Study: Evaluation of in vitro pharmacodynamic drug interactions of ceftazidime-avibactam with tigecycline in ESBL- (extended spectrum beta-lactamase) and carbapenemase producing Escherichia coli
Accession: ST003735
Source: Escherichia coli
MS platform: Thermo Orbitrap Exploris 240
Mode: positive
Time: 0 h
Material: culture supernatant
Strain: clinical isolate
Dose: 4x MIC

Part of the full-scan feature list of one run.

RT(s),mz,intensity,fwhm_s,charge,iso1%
2,118.0860,2.5e6,3,-,-
3,147.1126,8.5e5,8,-,-
5,118.0860,2.5e6,4,-,-
10,150.0580,2.2e6,5,-,-
12,118.0860,2.5e6,11,-,-
12,60.0442,1.0e6,11,-,-
12,147.1125,8.6e5,10,-,-
14,189.1231,5.9e5,19,-,-
15,132.1016,5.6e6,6,-,-
15,86.0962,2.8e6,6,-,-
15,72.0806,1.8e6,8,-,-
15,104.0704,1.1e6,16,-,-
16,120.0805,1.0e6,11,-,-
16,74.0599,6.6e5,17,-,-
18,76.0391,6.4e5,14,-,-
19,104.0704,1.0e6,4,-,-
20,130.0860,6.9e5,11,-,-
21,132.1016,5.4e6,4,-,-
21,86.0962,2.8e6,4,-,-
21,120.0653,2.2e6,16,-,-
21,130.0496,1.0e6,11,-,-
22,72.0806,1.6e6,5,-,-
27,70.0650,2.9e6,17,-,-
27,120.0653,2.2e6,10,-,-
27,106.0497,8.2e5,10,-,-
28,90.0548,2.3e6,21,-,-
28,104.0704,1.0e6,9,-,-
28,130.0860,6.2e5,7,-,-
30,72.0806,1.7e6,8,-,-
31,86.0962,2.8e6,9,-,-
32,118.0860,2.6e6,4,-,-
34,132.0653,1.5e6,77,-,-
36,70.0650,2.6e6,8,-,-
38,60.0442,1.1e6,20,-,-
39,72.0806,1.7e6,19,-,-
40,130.0496,9.5e5,15,-,-
41,708.5103,8.0e5,5,1,45
42,628.1938,8.4e5,6,1,50
42,371.1009,6.5e5,5,-,-
42,702.2124,6.3e5,8,1,48
43,485.2892,3.8e6,6,1,34
43,512.4151,3.3e6,6,1,30
43,502.3157,3.1e6,6,1,32
43,424.3629,3.1e6,6,1,24
43,556.4411,2.7e6,6,1,29
43,406.2432,2.6e6,5,1,21
43,600.4672,2.1e6,6,1,33
43,333.2995,2.0e6,5,1,16
43,380.3367,1.7e6,5,1,20
43,350.3261,1.7e6,5,1,17
43,482.4048,1.4e6,5,1,26
43,540.4463,1.3e6,6,1,30
43,363.3102,1.3e6,6,1,22
43,452.3942,1.2e6,6,1,24
43,496.4202,1.2e6,6,1,30
43,438.3784,1.1e6,6,1,23
43,584.4723,1.1e6,6,1,35
43,570.4566,1.0e6,5,1,26
43,688.5191,9.9e5,6,1,38
43,605.2942,8.4e5,7,1,54
43,628.4985,8.2e5,6,1,32
43,318.1907,8.1e5,5,-,-
43,357.1904,7.7e5,5,-,-
43,614.4828,7.5e5,5,1,31
43,408.3680,7.4e5,5,-,-
43,305.1743,7.1e5,5,-,-
43,732.5454,7.1e5,5,1,40
43,418.2433,6.5e5,5,-,-
43,672.5246,6.1e5,6,1,48
43,633.3259,5.8e5,7,1,46
44,468.3890,3.3e6,6,1,23
44,269.1381,2.6e6,6,1,17
44,257.1381,2.1e6,6,1,17
44,241.1432,1.5e6,6,1,17
44,243.1013,1.4e6,6,1,20
44,229.1432,1.4e6,6,-,-
44,543.2786,1.4e6,7,1,40
44,317.1591,1.3e6,5,-,-
44,644.4932,1.2e6,6,1,42
44,504.3230,1.1e6,6,1,26
44,526.4308,1.1e6,6,1,34
44,301.1642,1.1e6,7,1,14
44,319.2838,9.6e5,6,-,-
44,306.1907,9.0e5,5,-,-
44,322.2009,8.8e5,7,1,18
44,334.1857,8.4e5,6,-,-
44,169.1221,7.4e5,6,-,-
44,255.1225,6.1e5,6,-,-
45,680.4790,5.4e6,9,1,45
45,415.2111,4.5e6,6,1,25
45,338.3414,3.2e6,8,1,24
45,275.1276,2.7e6,7,1,16
45,432.2378,1.3e6,6,-,-
45,291.1224,8.3e5,7,-,-
45,454.3523,7.8e5,6,1,21
45,468.3680,6.7e5,6,-,-
45,171.1377,5.9e5,5,-,-
46,320.1700,5.1e6,6,1,15
46,387.1928,3.1e6,6,1,21
46,271.1174,2.7e6,6,1,14
46,280.2632,2.5e6,7,1,19
46,307.1537,2.4e6,7,1,17
46,303.1435,2.2e6,6,1,10
46,268.2269,2.2e6,7,-,-
46,536.1647,1.8e6,8,1,41
46,257.1170,1.3e6,7,1,21
46,229.1220,8.3e5,7,-,-
46,334.2348,6.6e5,5,-,-
47,312.2530,2.6e6,6,1,16
47,298.2737,2.6e6,6,1,21
47,292.2269,2.1e6,6,-,-
47,313.2482,1.8e6,5,1,16
47,316.2842,1.7e6,6,-,-
47,252.2320,1.5e6,6,-,-
47,228.1956,1.1e6,8,1,12
47,298.3465,1.0e6,6,-,-
47,336.2505,6.5e5,6,-,-
47,472.3013,5.9e5,5,-,-
47,277.2159,5.9e5,6,-,-
48,304.2995,6.6e6,6,1,22
48,294.2424,4.5e6,7,1,17
48,299.2326,2.8e6,5,1,19
48,310.2373,2.0e6,6,1,18
48,278.2475,1.9e6,5,1,19
48,314.2687,1.6e6,6,1,22
48,347.2326,1.5e6,5,1,23
48,418.2698,7.8e5,4,-,-
48,506.2474,7.4e5,6,-,-
48,279.2315,6.8e5,5,-,-
48,384.2853,6.6e5,5,-,-
49,368.4247,2.5e6,7,1,26
49,333.2169,1.9e6,5,-,-
49,330.2635,1.8e6,4,-,-
49,344.2429,1.7e6,7,1,18
49,327.1911,1.5e6,5,-,-
49,340.3934,1.1e6,5,-,-
49,200.1643,1.1e6,4,-,-
49,328.2479,1.0e6,4,-,-
49,226.1799,9.1e5,8,-,-
49,341.2068,8.7e5,4,-,-
49,270.2425,8.7e5,4,-,-
49,308.2218,7.8e5,5,-,-
49,312.3621,7.5e5,5,-,-
49,186.1486,7.4e5,6,-,-
50,340.2227,6.5e6,5,1,17
50,227.1752,5.8e6,7,1,11
50,356.2541,5.3e6,4,-,-
50,368.2540,4.0e6,3,-,-
50,305.1856,3.6e6,3,-,-
50,297.2169,3.3e6,4,-,-
50,467.3224,3.0e6,3,-,-
50,158.1173,2.4e6,5,-,-
50,325.1754,1.9e6,5,-,-
50,261.1594,1.9e6,4,-,-
50,331.2009,1.6e6,4,-,-
50,301.2118,1.4e6,3,-,-
50,358.3675,1.3e6,4,-,-
50,181.1334,1.2e6,4,-,-
50,402.2381,1.2e6,4,-,-
50,420.2493,9.7e5,5,-,-
50,398.2282,8.8e5,6,-,-
50,352.2228,8.5e5,4,-,-
50,270.3153,7.2e5,6,-,-
51,392.2539,4.5e6,5,-,-
51,213.1595,3.2e6,5,1,14
51,354.2384,2.7e6,5,1,17
51,552.3383,2.0e6,3,-,-
51,324.1915,1.4e6,11,-,-
51,386.2282,1.3e6,4,-,-
51,425.2754,1.1e6,4,-,-
51,402.2230,1.0e6,5,-,-
51,358.2332,9.7e5,5,-,-
51,287.1962,7.5e5,8,-,-
51,230.2476,7.5e5,4,-,-
51,381.2147,6.1e5,7,-,-
52,245.1282,6.9e6,8,1,13
52,257.1857,3.8e6,8,-,-
52,471.2806,2.2e6,7,-,-
52,457.2650,1.7e6,6,-,-
52,498.3029,1.3e6,4,-,-
52,429.2704,1.3e6,7,-,-
52,489.2369,1.3e6,9,-,-
52,442.2655,1.3e6,3,-,-
52,385.2442,1.2e6,7,-,-
52,582.3235,1.2e6,3,-,-
52,683.3717,9.6e5,3,-,-
52,511.2866,9.5e5,6,-,-
52,553.3324,9.0e5,5,-,-
52,481.2624,7.1e5,5,-,-
52,228.4170,6.6e5,6,-,-
52,612.3341,6.0e5,4,-,-
53,369.1653,1.9e6,9,-,-
54,553.8007,1.1e6,6,2,55
54,376.2550,7.2e5,7,-,-
54,303.2137,1.1e6,6,-,-
54,433.2424,6.3e5,8,-,-
55,332.2176,4.9e6,18,1,16
55,497.2712,3.0e6,7,1,24
55,227.1388,2.7e6,15,1,12
55,411.2598,2.0e6,17,1,24
55,479.2624,1.6e6,9,1,23
55,440.2500,1.2e6,8,-,-
55,291.1700,1.1e6,13,-,-
55,527.2818,1.1e6,8,1,28
55,571.4169,6.6e5,5,-,-
55,657.4172,6.5e5,8,-,-
55,380.1578,6.0e5,7,-,-
56,415.2547,4.2e6,12,1,23
56,463.2886,2.5e6,9,1,21
56,374.2282,2.0e6,16,-,-
56,371.2284,1.4e6,15,-,-
56,364.1838,1.1e6,8,-,-
56,225.1231,8.5e5,19,-,-
56,328.1865,7.6e5,9,-,-
56,378.2132,7.6e5,16,-,-
56,173.1282,7.6e5,18,-,-
56,403.1497,7.3e5,11,-,-
56,519.2533,7.0e5,5,-,-
57,479.2970,2.0e6,13,1,27
57,270.1922,1.9e6,10,-,-
57,213.1231,1.3e6,19,-,-
57,321.1805,1.2e6,7,-,-
57,367.2393,9.0e5,12,-,-
57,355.1496,7.2e5,11,-,-
57,383.2132,5.9e5,12,-,-
58,243.1337,5.0e6,5,1,12
58,376.1862,3.4e6,8,1,23
58,255.1701,3.1e6,6,1,17
58,485.2600,2.4e6,5,-,-
58,350.1740,2.1e6,16,-,-
58,584.3281,2.0e6,5,-,-
58,261.1229,1.6e6,12,-,-
58,340.1865,1.6e6,6,-,-
58,259.1649,1.4e6,6,-,-
58,360.1916,1.3e6,19,-,-
58,261.1267,1.2e6,11,-,-
58,360.1583,1.0e6,6,-,-
58,243.1490,8.2e5,9,-,-
58,584.3646,7.2e5,6,-,-
58,443.2496,6.2e5,18,-,-
58,183.1126,6.2e5,19,-,-
59,120.0806,1.2e6,41,-,-
59,600.3956,6.1e5,12,-,-
59,151.1228,5.9e5,14,-,-
59,300.1550,5.9e5,16,-,-
60,366.2359,5.6e6,11,-,-
60,382.2098,3.9e6,10,-,-
60,586.3801,3.7e6,9,1,36
60,683.4691,3.6e6,6,1,47
60,376.2226,2.5e6,6,1,31
60,471.2445,2.5e6,6,1,34
60,709.4823,1.7e6,6,1,48
60,364.2202,1.5e6,10,1,25
60,247.1108,1.4e6,12,-,-
60,754.5058,1.4e6,12,1,39
60,385.1966,1.3e6,6,-,-
60,346.2604,1.2e6,7,-,-
60,295.1107,1.2e6,6,-,-
60,511.3316,1.2e6,7,-,-
60,380.1941,1.2e6,9,-,-
60,412.2227,1.0e6,7,-,-
60,316.1288,1.0e6,9,1,27
60,780.5212,1.0e6,6,1,53
60,586.3258,9.9e5,6,-,-
60,707.4666,9.2e5,6,1,49
60,449.2732,8.0e5,11,-,-
60,675.4639,7.5e5,11,-,-
60,378.2381,6.8e5,6,-,-
60,585.4325,6.1e5,6,-,-
61,588.4321,6.7e6,5,1,27
61,669.4533,6.1e6,5,1,38
61,181.0969,4.0e6,19,1,9
61,489.2736,4.0e6,5,1,23
61,657.4536,3.7e6,11,1,35
61,659.4695,3.7e6,11,1,35
61,289.1542,3.5e6,5,1,19
61,330.2383,2.7e6,6,1,22
61,414.2789,1.8e6,6,-,-
61,461.2729,1.7e6,13,1,24
61,588.3417,1.3e6,5,-,-
61,408.2488,1.2e6,5,-,-
61,693.4510,1.2e6,6,1,44
61,620.3644,1.1e6,7,1,20
61,445.3014,1.1e6,6,-,-
61,185.1646,1.1e6,12,-,-
61,622.4165,1.1e6,5,1,40
61,766.5057,1.0e6,6,1,39
61,246.1825,9.0e5,11,-,-
61,211.1075,8.8e5,7,-,-
61,572.3105,8.7e5,6,-,-
61,515.3263,8.6e5,6,-,-
61,740.4904,8.0e5,5,-,-
61,477.2466,7.8e5,14,1,30
61,228.4180,6.5e5,16,-,-
61,574.4169,5.9e5,7,-,-
62,199.1075,3.9e6,20,1,9
62,242.1861,3.5e6,21,-,-
62,655.4376,3.2e6,6,1,44
62,360.2125,2.8e6,13,-,-
62,318.2019,2.6e6,15,1,21
62,394.2332,2.4e6,14,1,25
62,350.2044,2.0e6,15,-,-
62,572.4008,1.7e6,12,1,26
62,532.3097,1.4e6,8,1,32
62,681.4509,1.0e6,10,1,44
62,201.1231,9.6e5,17,-,-
62,337.2230,7.9e5,18,-,-
62,548.2833,7.3e5,9,-,-
62,313.1544,7.2e5,5,-,-
62,659.4330,6.7e5,11,1,41
62,302.2070,6.6e5,16,-,-
62,329.2197,6.4e5,9,-,-
62,268.1288,6.2e5,6,-,-
62,187.1075,5.8e5,16,-,-
62,576.3959,5.8e5,6,-,-
63,314.2070,4.0e6,19,1,16
63,643.4377,3.9e6,6,1,29
63,326.2070,3.9e6,19,1,22
63,560.4008,2.5e6,10,1,32
63,150.0581,2.4e6,56,-,-
63,199.1439,2.3e6,19,-,-
63,366.1785,1.3e6,15,-,-
63,631.4377,1.2e6,8,1,37
63,171.1490,9.5e5,20,-,-
63,641.4220,8.1e5,9,1,33
63,414.2344,6.4e5,18,-,-
63,653.4206,6.3e5,11,-,-
64,338.2045,2.4e6,12,1,16
64,354.1784,1.4e6,14,1,16
64,336.1914,1.4e6,19,1,22
64,263.1422,9.6e5,15,-,-
64,169.0969,6.6e5,23,-,-
66,544.3695,7.2e5,15,1,37
66,247.1925,6.0e5,10,-,-
66,120.0805,1.2e6,10,-,-
70,155.0813,1.6e6,21,-,-
71,100.0744,7.3e5,6,-,-
71,88.1119,6.9e5,31,-,-
74,70.0650,3.2e6,87,-,-
76,120.0806,1.1e6,9,-,-
77,104.0704,1.3e6,50,-,-
83,594.3971,5.7e5,25,-,-
85,347.2325,5.8e5,5,-,-
86,354.2383,9.6e5,5,-,-
87,340.2227,5.5e6,5,1,18
87,304.2995,3.5e6,29,1,24
87,252.1474,7.9e5,16,-,-
88,370.2697,4.4e6,5,1,23
88,297.2169,2.0e6,5,1,18
88,147.1126,1.0e6,94,-,-
89,327.1911,9.4e5,6,1,17
89,283.2012,6.5e5,6,-,-
90,301.2118,2.3e6,6,1,14
90,359.2172,1.0e6,5,-,-
90,400.2803,7.4e5,6,-,-
90,381.1993,6.5e5,4,-,-
90,603.3955,5.9e5,5,-,-
91,154.0861,4.5e6,17,1,8
91,282.1809,1.9e6,4,-,-
92,356.2540,3.1e6,5,-,-
92,195.1126,2.6e6,4,-,-
92,467.3223,1.8e6,5,1,25
92,365.1856,1.4e6,4,1,26
92,239.1488,6.7e5,5,-,-
92,344.2439,6.1e5,5,-,-
93,368.2540,6.7e6,4,1,20
93,331.2012,5.6e6,4,1,24
93,144.1017,4.3e6,4,-,-
93,287.1962,3.7e6,5,1,11
93,325.1754,2.1e6,5,-,-
93,363.2275,2.0e6,4,-,-
93,268.1652,1.1e6,4,-,-
93,386.2646,1.1e6,5,-,-
93,349.2118,1.0e6,5,-,-
93,357.2017,1.0e6,4,-,-
93,112.1119,9.8e5,4,-,-
93,335.1961,9.6e5,5,-,-
93,102.0548,7.5e5,125,-,-
93,317.1854,6.5e5,4,-,-
93,324.1914,6.1e5,7,-,-
94,275.1422,6.4e6,4,1,12
94,261.1231,5.9e6,4,1,17
94,192.1017,5.8e6,4,-,-
94,213.1232,4.7e6,5,1,11
94,243.1702,3.9e6,4,-,-
94,202.0861,2.1e6,3,-,-
94,273.1806,2.1e6,5,-,-
94,294.1809,1.9e6,4,-,-
94,453.3067,1.8e6,5,1,26
94,370.2334,1.7e6,4,-,-
94,359.1597,1.7e6,3,-,-
94,311.1598,1.5e6,4,-,-
94,312.1914,1.5e6,6,-,-
94,372.2490,1.3e6,4,-,-
94,188.2007,1.2e6,4,-,-
94,181.1334,1.1e6,6,-,-
94,402.2383,1.0e6,4,-,-
94,384.2490,1.0e6,4,-,-
94,397.2117,9.3e5,6,-,-
94,362.2069,8.6e5,4,-,-
